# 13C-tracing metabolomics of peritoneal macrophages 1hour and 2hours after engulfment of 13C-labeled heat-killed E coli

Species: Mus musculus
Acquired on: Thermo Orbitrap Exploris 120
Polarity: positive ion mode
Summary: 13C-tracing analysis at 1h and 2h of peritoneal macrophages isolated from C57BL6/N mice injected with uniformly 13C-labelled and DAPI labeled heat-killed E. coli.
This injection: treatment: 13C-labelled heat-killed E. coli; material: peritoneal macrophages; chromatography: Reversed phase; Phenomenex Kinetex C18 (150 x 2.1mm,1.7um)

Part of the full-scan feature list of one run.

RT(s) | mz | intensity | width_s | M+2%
227 | 137.038 | 6.2e5 | 3 | -
227 | 131.022 | 5.2e5 | 3 | -
227 | 112.528 | 4.1e5 | 5 | -
227 | 166.991 | 3.6e5 | 3 | -
227 | 97.969 | 2.5e5 | 8 | -
227 | 161.995 | 2.4e5 | 2 | -
227 | 213.946 | 2.3e5 | 2 | -
227 | 157.974 | 2.1e5 | 3 | -
227 | 179.985 | 1.8e5 | 2 | -
227 | 471.246 | 6.5e5 | 5 | -
227 | 105.016 | 5.4e5 | 4 | -
227 | 433.735 | 5.2e5 | 5 | -
227 | 788.545 | 3.8e5 | 5 | -
227 | 196.994 | 3.5e5 | 6 | -
227 | 447.751 | 3.3e5 | 2 | -
227 | 117.026 | 2.9e5 | 5 | -
227 | 408.258 | 2.6e5 | 4 | -
227 | 425.215 | 2.5e5 | 55 | -
227 | 150.996 | 2.5e5 | 9 | -
227 | 174.988 | 2.4e5 | 3 | -
227 | 161.494 | 2.4e5 | 2 | -
227 | 193.006 | 2.2e5 | 3 | -
227 | 627.535 | 2.2e5 | 4 | -
227 | 89.002 | 2.0e5 | 4 | -
227 | 196.997 | 1.6e5 | 3 | -
227 | 271.894 | 1.6e5 | 2 | -
227 | 149.988 | 8.0e5 | 4 | -
227 | 183.986 | 7.8e5 | 10 | -
227 | 125.530 | 6.7e5 | 4 | -
227 | 524.371 | 6.4e5 | 4 | -
227 | 422.237 | 3.8e5 | 1 | -
227 | 142.962 | 3.7e5 | 11 | -
227 | 812.545 | 3.3e5 | 7 | -
227 | 166.954 | 3.2e5 | 2 | -
227 | 96.011 | 2.5e5 | 2 | -
227 | 98.016 | 2.2e5 | 2 | -
227 | 122.964 | 2.0e5 | 3 | -
227 | 127.972 | 2.0e5 | 2 | -
227 | 425.756 | 1.6e5 | 3 | -
227 | 181.994 | 1.6e5 | 2 | -
227 | 470.238 | 1.6e5 | 2 | -
227 | 196.017 | 5.3e5 | 11 | -
227 | 142.967 | 3.8e5 | 4 | -
227 | 117.024 | 2.8e5 | 2 | -
227 | 87.510 | 1.5e5 | 2 | -
228 | 168.999 | 2.7e5 | 5 | -
228 | 105.520 | 2.0e5 | 2 | -
228 | 131.930 | 4.7e5 | 6 | -
228 | 84.081 | 8.3e5 | 13 | -
228 | 109.524 | 7.1e5 | 9 | -
228 | 213.983 | 4.2e5 | 5 | -
228 | 318.887 | 4.8e5 | 19 | -
228 | 170.961 | 2.5e5 | 7 | -
229 | 168.484 | 3.0e5 | 7 | -
229 | 117.530 | 2.6e5 | 8 | -
229 | 197.037 | 2.5e5 | 8 | -
229 | 277.860 | 1.8e5 | 3 | -
229 | 726.867 | 8.0e5 | 2 | -
229 | 783.090 | 4.4e5 | 2 | -
229 | 727.010 | 4.1e5 | 3 | -
229 | 110.523 | 3.1e5 | 5 | -
229 | 155.987 | 2.4e5 | 4 | -
229 | 847.761 | 4.2e5 | 2 | -
229 | 847.677 | 3.6e5 | 3 | -
230 | 158.003 | 8.9e5 | 22 | -
230 | 782.702 | 7.4e5 | 2 | -
230 | 782.626 | 6.4e5 | 2 | -
230 | 201.976 | 5.2e5 | 2 | -
230 | 283.910 | 4.0e5 | 3 | -
230 | 925.196 | 3.9e5 | 1 | -
230 | 726.941 | 3.6e5 | 2 | -
230 | 199.975 | 3.3e5 | 3 | -
230 | 346.009 | 2.4e5 | 4 | -
230 | 199.029 | 2.2e5 | 10 | -
230 | 727.153 | 1.6e5 | 2 | -
230 | 241.884 | 8.9e5 | 3 | -
230 | 847.928 | 6.1e5 | 4 | -
230 | 259.894 | 4.2e5 | 4 | -
230 | 280.916 | 4.0e5 | 2 | -
230 | 782.549 | 3.4e5 | 4 | -
230 | 848.094 | 3.4e5 | 5 | -
230 | 252.973 | 2.8e5 | 7 | -
230 | 183.982 | 1.7e5 | 4 | -
230 | 924.829 | 4.3e5 | 4 | -
230 | 137.987 | 2.4e5 | 11 | -
230 | 727.081 | 1.5e5 | 1 | -
231 | 848.011 | 6.6e5 | 2 | -
231 | 925.011 | 4.0e5 | 4 | -
231 | 119.029 | 3.8e5 | 6 | -
231 | 98.016 | 3.3e5 | 5 | -
231 | 139.041 | 2.7e5 | 5 | -
231 | 782.857 | 5.2e5 | 3 | -
231 | 111.023 | 4.3e5 | 4 | -
231 | 96.515 | 1.7e5 | 1 | -
231 | 208.021 | 1.3e5 | 4 | -
231 | 726.724 | 4.1e5 | 2 | -
231 | 154.994 | 2.5e5 | 2 | -
231 | 182.990 | 1.8e5 | 5 | -
231 | 636.072 | 2.1e5 | 2 | -
231 | 787.004 | 1.3e5 | 1 | -
